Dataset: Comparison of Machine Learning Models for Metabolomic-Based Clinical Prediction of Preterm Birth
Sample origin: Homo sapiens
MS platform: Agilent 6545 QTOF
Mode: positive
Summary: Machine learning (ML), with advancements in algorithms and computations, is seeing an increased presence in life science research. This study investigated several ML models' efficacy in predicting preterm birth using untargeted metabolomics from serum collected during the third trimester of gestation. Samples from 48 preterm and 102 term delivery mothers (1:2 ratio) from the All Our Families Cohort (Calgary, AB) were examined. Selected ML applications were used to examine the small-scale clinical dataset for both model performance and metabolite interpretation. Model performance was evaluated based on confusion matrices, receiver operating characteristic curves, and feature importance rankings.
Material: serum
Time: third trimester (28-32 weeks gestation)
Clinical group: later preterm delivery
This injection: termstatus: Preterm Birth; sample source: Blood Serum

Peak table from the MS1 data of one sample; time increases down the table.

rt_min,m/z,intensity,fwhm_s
10.96,523.861,1.7e3,13
10.97,411.092,7.1e2,4
10.98,621.399,2.4e3,12
10.98,409.197,1.6e3,6
10.99,618.921,8.4e2,14
11.01,501.848,1.6e3,12
11.02,591.406,7.5e2,4
11.03,795.541,1.9e3,9
11.04,309.205,1.1e3,4
11.04,380.190,1.1e3,7
11.04,409.265,2.1e3,12
11.04,547.379,1.2e3,4
11.05,354.262,3.2e3,4
11.05,353.207,1.3e3,4
11.05,619.422,6.7e2,12
11.06,279.156,4.2e3,4
11.07,596.908,1.1e3,13
11.07,502.349,8.1e2,13
11.07,223.987,6.5e2,108
11.08,503.353,1.9e3,4
11.08,605.421,1.0e3,9
11.08,599.385,2.8e3,13
11.09,331.222,2.3e3,5
11.10,459.327,2.7e3,4
11.10,599.887,1.6e3,13
11.10,327.228,1.0e3,4
11.10,597.409,6.7e2,14
11.12,415.301,4.2e3,4
11.12,694.446,6.0e2,13
11.14,186.583,1.1e3,4
11.17,581.364,6.8e2,8
11.19,482.814,2.0e3,12
11.19,479.834,1.2e3,11
11.19,578.376,7.3e2,9
11.20,575.396,7.0e2,13
11.21,482.313,4.2e3,11
11.21,577.373,2.6e3,14
11.21,751.515,1.7e3,10
11.21,361.176,1.3e3,6
11.22,297.239,6.4e2,9
11.23,577.874,1.6e3,13
11.23,545.306,7.7e2,3
11.24,574.894,1.1e3,14
11.24,672.934,5.8e2,17
11.28,349.176,1.5e3,4
11.29,672.432,8.5e2,13
11.30,363.212,6.3e2,4
11.32,439.187,1.6e3,4
11.32,211.112,7.2e2,5
11.32,385.168,5.8e2,5
11.34,509.306,1.6e3,7
11.35,457.821,8.5e2,12
11.35,460.299,2.7e3,12
11.35,650.420,9.6e2,13
11.35,321.239,9.3e2,5
11.35,556.362,5.9e2,13
11.36,553.383,6.4e2,13
11.37,555.359,2.5e3,13
11.37,650.922,7.4e2,12
11.38,552.882,1.1e3,13
11.38,391.186,7.6e2,5
11.39,707.489,1.0e3,9
11.41,201.976,1.1e3,88
11.43,361.176,1.4e3,8
11.44,315.228,6.1e2,10
11.45,313.213,4.6e3,4
11.46,533.848,1.1e3,12
11.46,530.868,9.0e2,11
11.46,479.260,9.7e2,5
11.46,605.421,5.9e2,6
11.48,327.227,9.0e2,4
11.48,531.370,6.2e2,14
11.48,533.346,2.2e3,13
11.48,628.406,1.0e3,13
11.49,91.504,2.7e3,161
11.49,723.426,9.4e2,3
11.49,561.395,8.0e2,6
11.51,628.908,7.0e2,13
11.51,353.172,6.4e2,5
11.51,325.213,8.3e2,5
11.52,517.369,8.6e2,6
11.55,233.190,9.1e2,4
11.56,438.286,1.2e3,13
11.56,473.343,6.9e2,6
11.57,429.317,8.1e2,6
11.61,606.393,1.1e3,13
11.62,512.502,2.0e3,6
11.62,508.855,7.1e2,14
11.64,511.333,1.9e3,12
11.65,606.895,8.0e2,11
11.66,331.223,8.4e2,4
11.67,425.213,7.0e2,4
11.69,416.273,6.1e2,11
11.71,809.557,6.2e2,9
11.73,493.275,8.3e2,4
11.75,584.882,6.2e2,17
11.77,297.239,1.6e3,5
11.77,385.291,5.9e2,4
11.78,315.228,2.2e3,4
11.78,341.264,1.0e3,4
11.78,584.380,1.1e3,13
11.79,199.169,2.2e3,3
11.79,111.117,1.8e3,3
11.79,332.278,1.4e3,5
11.81,489.320,1.2e3,12
11.84,359.150,1.6e3,4
11.85,303.230,1.1e3,4
11.86,103.955,2.0e3,92
11.90,146.980,3.3e3,92
11.90,562.367,8.5e2,12
11.91,105.953,8.8e2,50
11.93,347.194,6.2e2,3
11.93,279.231,9.3e2,3
11.94,335.150,2.6e3,4
11.95,473.285,1.5e3,4
11.95,496.361,9.5e2,4
11.96,466.533,9.2e2,7
11.96,467.306,6.4e2,9
11.98,111.020,8.0e2,54
12.00,311.254,1.6e3,16
12.02,540.533,3.1e3,6
12.02,355.281,1.3e3,8
12.04,489.353,1.3e3,4
12.04,509.379,1.2e3,3
12.04,531.364,6.7e2,2
12.05,460.361,3.7e3,4
12.05,140.068,9.7e2,7
12.06,226.951,2.2e3,3
12.06,90.976,1.2e3,4
12.06,527.255,8.9e2,3
12.06,475.301,8.0e2,3
12.06,432.330,7.8e2,3
12.06,415.304,7.0e2,3
12.06,421.109,6.6e2,3
12.06,533.380,6.1e2,5
12.07,537.338,1.9e3,3
12.07,575.411,6.5e2,5
12.07,326.161,1.1e3,4
12.08,507.291,1.3e3,4
12.08,485.111,1.1e3,3
12.10,531.381,6.5e2,6
12.12,487.358,7.4e2,7
12.15,443.332,7.9e2,6
12.17,124.087,1.2e3,54
12.22,389.160,6.2e2,4
12.22,441.199,9.6e2,6
12.23,453.154,5.9e2,7
12.24,563.354,1.3e3,5
12.26,311.150,1.8e3,5
12.27,352.177,4.3e3,5
12.28,379.136,6.1e2,5
12.31,115.964,7.3e2,22
12.31,126.967,5.9e2,7
12.32,123.092,1.3e3,234
12.32,118.122,8.7e2,54
12.34,139.987,8.6e2,7
12.34,520.579,6.9e2,11
12.34,467.275,1.7e3,5
12.35,809.500,1.2e3,3
12.36,140.068,1.5e3,4
12.37,349.210,2.7e3,4
12.37,451.301,8.6e2,3
12.38,417.197,1.6e3,3
12.38,539.368,5.9e2,4
12.38,535.395,9.1e2,6
12.38,365.159,8.4e2,5
12.39,364.164,1.3e3,5
12.39,508.579,6.1e2,9
12.40,429.152,1.1e3,6
12.43,381.203,1.2e3,4
12.44,140.995,9.7e2,12
12.44,114.956,6.1e2,6
12.45,143.959,2.4e3,6
12.45,100.956,1.0e3,6
12.45,637.303,7.8e2,3
12.45,98.961,3.0e3,6
12.45,99.969,1.3e3,5
12.45,145.954,1.0e3,5
12.47,548.392,1.4e3,3
12.47,568.564,8.2e2,8
12.48,727.273,3.8e3,2
12.48,525.317,3.5e3,3
12.48,451.301,1.2e3,3
12.49,559.395,2.0e3,4
12.49,405.153,1.6e3,7
12.49,343.220,9.3e2,4
12.49,507.364,6.7e2,4
12.50,463.338,2.8e3,4
12.50,707.374,9.2e2,4
12.50,341.159,7.8e2,6
12.50,375.225,7.0e2,3
12.50,303.229,6.3e2,3
12.50,581.376,6.2e2,4
12.50,533.378,5.8e2,4
12.50,303.153,4.4e3,4
12.50,140.068,1.8e3,6
12.50,513.352,1.7e3,3
12.50,90.976,1.7e3,5
12.50,561.410,1.5e3,5
12.50,485.320,1.4e3,4
